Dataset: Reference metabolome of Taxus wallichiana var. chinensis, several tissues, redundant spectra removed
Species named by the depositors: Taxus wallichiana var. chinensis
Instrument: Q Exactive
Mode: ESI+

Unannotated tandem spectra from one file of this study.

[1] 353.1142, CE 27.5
236.035,32%; 156.042,100%; 100.113,4%

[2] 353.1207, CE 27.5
353.121,100%; 309.021,1%; 234.101,1%; 221.803,1%; 144.138,1%; 139.040,1%; 137.061,1%; 122.150,1%; 105.850,1%; 69.034,1%; 59.065,1%

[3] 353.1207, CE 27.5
353.121,100%; 309.021,1%; 234.101,1%; 221.803,1%; 144.138,1%; 139.040,1%; 137.061,1%; 122.150,1%; 105.850,1%; 69.034,1%; 59.065,1%

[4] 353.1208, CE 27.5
353.121,100%; 191.148,1%; 190.145,1%; 145.142,1%; 126.128,1%; 76.899,1%; 69.888,1%

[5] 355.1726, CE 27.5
355.173,100%; 127.026,1%

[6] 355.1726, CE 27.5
355.172,100%; 235.113,2%; 220.088,3%; 203.052,3%; 174.783,1%; 169.102,1%; 105.070,1%; 50.998,1%

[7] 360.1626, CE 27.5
360.162,100%; 316.136,2%

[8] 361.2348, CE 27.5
361.234,100%; 177.933,1%; 145.054,1%; 114.923,1%; 91.054,1%; 85.943,1%; 55.901,1%

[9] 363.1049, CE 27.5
363.105,100%; 234.988,1%

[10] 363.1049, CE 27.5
363.105,100%; 224.368,1%; 65.920,1%

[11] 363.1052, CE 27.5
363.105,100%; 272.924,4%; 251.425,4%; 201.052,18%; 162.246,3%; 135.215,3%; 110.820,4%; 89.707,4%; 78.682,3%; 73.655,3%; 66.138,3%; 58.128,3%

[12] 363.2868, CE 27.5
363.287,100%; 284.237,1%; 93.071,1%; 81.070,1%; 69.071,1%; 55.055,1%

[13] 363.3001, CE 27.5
321.254,5%; 85.077,100%

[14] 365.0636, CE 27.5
365.061,100%; 347.122,9%; 304.091,23%; 241.032,5%; 151.039,7%; 147.044,8%; 60.056,5%

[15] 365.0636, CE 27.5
365.062,100%; 239.023,2%; 221.013,5%; 219.018,3%; 144.178,2%; 114.963,2%; 98.976,4%; 56.966,3%

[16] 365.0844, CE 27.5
365.083,100%; 347.083,1%; 307.946,1%; 269.149,1%; 253.075,1%; 243.004,1%; 235.066,2%; 152.902,1%; 101.946,1%; 66.905,1%

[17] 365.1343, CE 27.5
365.134,20%; 105.034,10%; 99.056,72%; 81.045,100%

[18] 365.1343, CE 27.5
365.134,20%; 105.034,10%; 99.056,72%; 81.045,100%

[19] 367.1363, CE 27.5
367.136,100%; 193.069,1%; 73.935,1%

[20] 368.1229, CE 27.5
308.101,29%; 234.065,26%; 230.070,4%; 216.054,100%; 174.043,6%; 98.976,4%; 74.097,16%

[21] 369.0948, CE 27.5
369.094,100%; 323.173,3%; 225.068,2%; 219.018,3%; 151.040,3%; 147.129,2%; 147.117,2%; 144.002,3%; 136.062,3%; 127.075,2%; 120.082,2%; 86.097,4%; 85.029,4%

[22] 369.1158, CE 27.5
369.116,100%; 333.720,1%; 207.068,10%; 207.048,5%; 206.045,4%; 189.075,1%; 189.059,1%; 179.053,1%; 178.050,1%; 111.026,1%; 99.059,1%; 95.050,1%; 69.034,1%

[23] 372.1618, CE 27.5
372.161,5%; 349.146,12%; 331.135,100%; 329.119,28%; 327.103,5%; 283.115,4%; 281.098,15%; 279.083,9%; 91.055,4%; 72.938,4%

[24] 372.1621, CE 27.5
349.146,8%; 331.135,100%; 329.120,29%; 327.104,5%; 283.112,6%; 281.099,16%; 279.084,7%

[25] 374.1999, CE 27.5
351.184,35%; 333.173,100%; 333.136,24%; 315.163,66%; 263.095,7%; 189.005,7%

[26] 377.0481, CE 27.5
377.048,100%; 291.864,1%; 257.012,1%; 213.023,2%

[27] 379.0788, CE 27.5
379.078,100%; 346.410,5%; 322.961,5%; 282.922,5%; 124.128,5%; 95.129,6%; 77.991,5%

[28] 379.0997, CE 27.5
379.100,100%; 361.139,1%; 294.779,1%; 272.736,1%; 234.990,5%; 185.774,1%; 127.039,2%; 71.050,1%

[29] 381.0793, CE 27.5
381.079,100%; 93.101,1%

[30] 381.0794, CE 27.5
381.079,100%; 164.944,1%; 106.033,1%

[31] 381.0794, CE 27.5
381.079,100%; 240.884,1%; 190.462,1%; 171.357,1%; 160.264,1%; 133.812,1%; 76.204,1%

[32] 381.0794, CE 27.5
381.079,100%; 176.172,2%; 69.933,2%; 51.976,1%

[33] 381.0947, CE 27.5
381.094,100%; 312.706,8%; 278.253,7%; 234.026,9%; 51.930,7%

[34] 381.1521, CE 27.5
381.152,100%; 251.112,1%; 184.104,2%; 183.102,1%; 137.096,1%; 110.105,1%; 109.101,1%; 60.045,1%

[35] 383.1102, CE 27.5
383.109,100%; 350.245,2%; 237.026,3%; 131.948,2%; 110.098,2%; 56.063,1%; 54.929,2%

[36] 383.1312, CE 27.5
383.131,100%; 192.916,1%; 160.880,1%; 62.029,1%

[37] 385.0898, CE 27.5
385.089,100%; 339.027,2%; 243.750,2%; 237.028,3%; 146.060,2%; 136.061,8%; 134.027,3%; 98.976,3%

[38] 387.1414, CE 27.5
387.141,100%; 360.854,2%; 234.991,2%; 175.076,2%; 167.070,2%; 166.218,1%; 151.075,3%; 125.097,1%; 123.044,1%; 121.102,2%; 115.149,1%; 81.897,2%; 62.073,1%

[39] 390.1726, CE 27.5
390.172,8%; 367.156,71%; 349.146,100%; 347.130,5%; 283.114,12%; 281.099,4%; 201.036,4%

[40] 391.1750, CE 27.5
391.171,74%; 271.133,39%; 253.122,100%; 235.112,29%; 225.127,78%; 223.112,26%; 211.112,69%; 210.105,22%; 207.117,37%; 199.112,28%; 197.133,25%; 197.096,20%; 192.094,17%; 183.117,43%; 181.101,22%; 171.080,17%; 169.101,25%; 159.080,32%; 157.101,17%; 155.085,25%; 109.065,16%; 105.070,17%

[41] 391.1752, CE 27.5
391.170,100%; 373.165,15%; 271.133,37%; 253.122,69%; 241.122,22%; 235.113,24%; 225.127,55%; 223.112,32%; 213.127,23%; 211.112,40%; 210.104,15%; 207.116,29%; 199.113,16%; 197.133,16%; 197.096,20%; 183.117,19%; 181.101,14%; 173.096,14%; 159.081,18%; 155.086,20%; 149.023,17%; 107.049,15%

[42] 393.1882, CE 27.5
393.188,100%; 357.260,1%; 321.245,1%; 273.936,1%; 141.955,1%; 123.116,1%; 121.102,1%; 107.085,1%; 95.085,1%; 91.055,1%; 81.071,1%

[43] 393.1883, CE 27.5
393.188,100%; 305.974,1%; 303.843,1%; 246.254,1%; 145.924,1%

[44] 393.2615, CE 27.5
393.261,100%; 369.146,2%; 117.070,3%; 104.097,2%; 95.086,2%; 83.940,2%; 83.006,2%; 81.070,2%; 69.071,3%

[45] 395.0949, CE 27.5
395.095,100%; 257.281,1%; 201.050,1%; 181.811,1%; 91.897,1%; 73.885,1%; 62.958,1%; 59.026,1%; 58.890,1%

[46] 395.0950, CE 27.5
395.095,100%; 184.475,1%; 141.794,1%; 118.685,1%; 108.655,1%; 86.851,1%; 60.897,1%

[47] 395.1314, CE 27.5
395.131,100%; 211.850,1%; 146.003,1%; 109.087,1%

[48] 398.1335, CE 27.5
398.133,5%; 338.112,52%; 234.065,19%; 230.069,6%; 216.054,100%; 174.043,6%; 74.097,12%

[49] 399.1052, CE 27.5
399.104,100%; 381.962,2%; 293.143,2%; 255.238,2%; 251.044,2%; 182.809,2%; 156.036,4%

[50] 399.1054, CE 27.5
249.867,75%; 219.020,75%; 189.111,83%; 139.919,75%; 136.062,100%; 110.976,67%; 97.029,87%

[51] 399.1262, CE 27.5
399.126,100%; 381.112,1%; 98.976,1%

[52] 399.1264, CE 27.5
399.126,100%; 307.326,1%

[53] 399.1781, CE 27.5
399.178,100%; 351.689,1%; 230.242,1%; 143.070,1%; 50.998,1%

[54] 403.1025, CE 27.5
271.060,100%

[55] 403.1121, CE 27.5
403.112,100%; 343.091,17%; 281.054,33%; 257.055,5%; 251.044,11%; 239.044,73%; 221.033,42%; 209.033,13%; 197.032,8%; 191.023,17%; 179.023,37%; 177.007,6%; 173.012,5%; 161.012,31%; 158.996,37%; 155.002,8%; 149.012,10%; 143.001,10%; 131.001,14%; 124.991,7%; 116.986,18%; 98.976,80%

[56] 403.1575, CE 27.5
403.157,100%; 357.216,1%; 292.911,1%; 288.985,1%; 263.958,1%; 255.065,5%; 149.074,1%; 113.870,1%

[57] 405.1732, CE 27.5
405.173,100%; 340.905,1%; 301.187,1%; 188.884,1%; 126.943,1%; 101.956,1%; 66.949,1%

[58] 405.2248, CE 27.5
405.225,100%; 387.214,8%; 383.290,2%; 313.651,2%; 104.759,2%; 98.710,2%; 63.500,2%; 54.296,1%

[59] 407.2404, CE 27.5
407.240,100%; 214.196,1%; 133.100,1%; 116.972,1%; 81.070,4%; 79.055,1%; 67.055,1%; 53.060,1%

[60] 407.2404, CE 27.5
407.240,100%; 366.143,1%; 132.907,1%; 60.911,1%
